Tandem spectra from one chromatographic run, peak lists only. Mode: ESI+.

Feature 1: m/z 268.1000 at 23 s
70.0655/1.3
84.0810/8.6
86.0965/2.0
96.0445/1.3
110.0714/7.5
122.0712/1.6
126.0915/1.2
130.0863/4.3
136.0619/30.7
137.0459/100.0
140.0707/3.1
150.0551/2.9
152.0569/6.4
156.0768/1.1
197.0558/12.6
198.0594/1.3
208.0724/1.8
250.0828/1.7
268.0987/2.6

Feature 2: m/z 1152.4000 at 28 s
53.0266/1.7
69.0340/2.6
85.0286/78.1
91.0390/4.0
97.0286/15.9
127.0389/44.2
145.0497/100.0
163.0605/35.4
199.9693/2.1
214.9726/1.9
251.2853/1.9
271.0806/2.4
289.0916/4.3
325.1132/61.3
326.1151/3.6
382.9217/2.0
432.1723/2.0
447.3449/2.7
812.8847/2.2

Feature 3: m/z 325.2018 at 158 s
56.0500/84.4
69.0702/37.3
81.0700/64.1
83.0493/36.4
84.0809/46.4
86.0966/67.4
93.0701/51.4
95.0856/37.7
97.0647/35.5
105.0375/34.3
105.0698/31.3
107.0858/41.6
109.1013/39.6
119.0856/37.2
121.0650/31.5
123.0805/33.6
133.1011/52.9
164.0709/30.5
192.0685/58.0
289.1798/63.7
307.1912/32.9
325.2010/100.0

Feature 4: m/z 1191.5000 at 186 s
126.0219/33.8
159.1169/6.9
199.1476/5.7
208.0638/11.8
209.1326/15.0
211.1481/3.7
213.1640/6.5
225.1636/3.1
227.1433/15.8
227.1786/7.3
241.1592/3.0
241.1948/4.0
319.2417/24.3
320.2454/4.3
337.2523/48.1
338.2560/8.7
462.2673/100.0
463.2702/23.3
480.2779/29.7
481.2827/6.3
498.2881/14.7
499.2929/3.3

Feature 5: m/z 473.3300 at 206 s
70.0655/77.2
81.0701/93.8
85.0286/83.5
93.0699/62.4
95.0854/87.4
105.0700/65.4
107.0856/80.6
109.1011/67.5
119.0855/65.4
121.1009/67.3
133.1011/76.5
135.1168/60.2
145.1012/62.4
147.1170/66.2
159.1167/74.8
161.1327/70.0
173.1324/69.2
175.1483/51.4
187.1481/79.7
191.1429/100.0
228.0476/51.5
429.2745/52.3

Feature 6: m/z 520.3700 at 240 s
81.0700/57.7
95.0856/100.0
105.0699/54.9
107.0855/71.5
109.1014/60.5
119.0855/83.9
121.1010/83.0
133.1011/81.8
135.1167/60.0
145.1010/84.7
147.1168/63.3
159.1167/76.8
161.1324/73.7
171.1166/48.9
173.1323/81.5
175.1480/91.5
187.1480/78.8
199.1483/53.1
201.1639/57.5
221.1538/65.4
447.2940/67.9
467.3181/65.1

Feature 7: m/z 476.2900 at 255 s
81.0702/80.5
85.0286/76.5
93.0702/50.8
95.0857/100.0
105.0701/49.3
107.0857/80.1
109.1016/68.1
119.0857/80.7
121.1014/79.9
133.1013/58.7
135.1169/59.3
145.1016/73.2
147.1172/65.5
159.1170/72.4
161.1330/51.3
163.1483/73.4
173.1325/86.1
175.1487/62.4
187.1487/66.4
191.1436/48.0
201.1641/60.8
476.2966/63.3

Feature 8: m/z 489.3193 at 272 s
81.0702/67.8
93.0700/55.1
95.0857/95.9
107.0857/59.7
109.1013/56.7
119.0858/69.7
121.1012/67.8
133.1012/60.8
135.1170/60.2
145.1014/46.1
147.1170/52.2
159.1171/62.1
161.1327/78.5
171.1167/46.5
173.1327/100.0
175.1484/50.9
185.1322/52.3
187.1484/68.8
233.1539/70.0
407.2939/44.8
425.3030/46.3
473.3286/45.2

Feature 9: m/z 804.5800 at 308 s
57.0339/1.5
59.0496/90.0
60.0532/2.0
81.0700/1.8
86.0968/1.2
89.0601/1.2
91.9268/1.5
93.0698/1.4
95.0489/1.2
95.0855/1.5
99.0809/1.1
103.0753/18.1
109.1013/1.1
117.0909/11.8
121.1010/1.2
131.0703/100.0
132.0736/4.8
137.0970/1.1
175.1332/5.5
189.1125/6.3
447.3465/1.3
646.5579/1.5

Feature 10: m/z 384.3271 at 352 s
69.0703/0.9
87.9123/1.2
91.9256/1.4
92.0527/10.9
93.0859/0.9
143.0989/1.0
180.0932/1.0
203.0709/0.9
222.1463/1.1
332.9115/1.2
384.3296/100.0

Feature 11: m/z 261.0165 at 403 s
107.0604/8.3
128.9846/4.0
152.0007/3.3
152.9844/13.9
156.9793/2.7
170.9952/18.2
176.0005/41.9
178.9886/2.3
184.9743/1.9
187.0687/2.1
194.0110/100.0
195.0144/10.0
201.0770/7.6
202.0968/2.4
202.9853/3.0
208.8502/2.3
214.9847/3.4
217.0264/1.9
219.1268/2.0
219.9907/3.9
237.8940/2.4
238.0009/37.7

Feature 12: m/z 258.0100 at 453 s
62.9821/1.4
80.9481/4.2
87.9771/100.0
88.9806/1.0
90.9765/8.6
104.0083/72.9
105.0037/9.1
105.0107/1.5
124.0873/1.2
147.0142/16.0
148.0092/2.0
155.9645/2.2
175.0981/1.1
190.0202/18.7
216.1249/1.4
217.1453/1.1
218.0924/1.2
242.1295/1.1

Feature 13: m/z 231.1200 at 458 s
83.0606/22.8
87.9771/14.5
90.9768/20.7
104.0083/17.1
107.0606/10.4
118.9495/8.6
119.9564/4.8
120.9644/6.0
121.9724/8.8
136.9593/5.0
148.0869/29.1
149.0713/30.3
149.0820/5.7
150.0663/47.5
162.9980/32.7
165.9626/17.9
167.9625/8.0
189.1139/16.1
190.0573/4.2
190.0968/24.9
212.1285/10.8
231.1230/100.0

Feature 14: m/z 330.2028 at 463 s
57.9353/4.9
83.0605/9.6
124.0870/73.4
125.0709/4.9
125.0909/4.5
148.0869/13.0
165.1136/58.4
166.0977/20.8
166.1180/4.5
182.8885/4.2
199.8914/2.6
207.1241/100.0
208.1276/14.0
226.8781/19.4
230.1404/4.2
244.8887/14.2
248.8626/2.6
264.8721/2.8
265.8743/3.7
266.8730/30.8
283.8865/2.6
284.8835/19.1

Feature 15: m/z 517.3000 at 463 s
52.9384/6.4
59.9947/5.8
64.9775/7.2
72.0813/8.2
80.9481/45.9
90.9768/64.7
176.9924/100.0
195.0025/32.3
251.0287/72.1
405.0394/8.6
425.2415/29.2
430.7759/8.9
441.1957/8.5
446.1178/8.6

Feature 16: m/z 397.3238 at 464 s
59.8904/1.1
72.0345/1.3
80.9480/7.8
84.9599/1.5
86.9727/1.5
113.9635/1.9
115.9640/2.2
231.1251/1.9
248.9013/2.5
266.9103/1.8
321.3260/2.8
379.3141/100.0
380.3170/35.9
397.3247/53.1

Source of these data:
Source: Mus musculus
MS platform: Q Exactive
Preparation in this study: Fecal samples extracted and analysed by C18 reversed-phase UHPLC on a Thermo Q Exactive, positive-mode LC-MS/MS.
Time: day 4 of sleep disruption
Latitude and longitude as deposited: 42.06 N, 87.67 W
Treatment: sleep disruption
Method: C18 RP UHPLC, Q Exactive, positive mode
Strain: C57BL/6N
Material: feces
Medium: regular chow diet
Project: ONR MouseStudy
Tags: Sleep Disruption
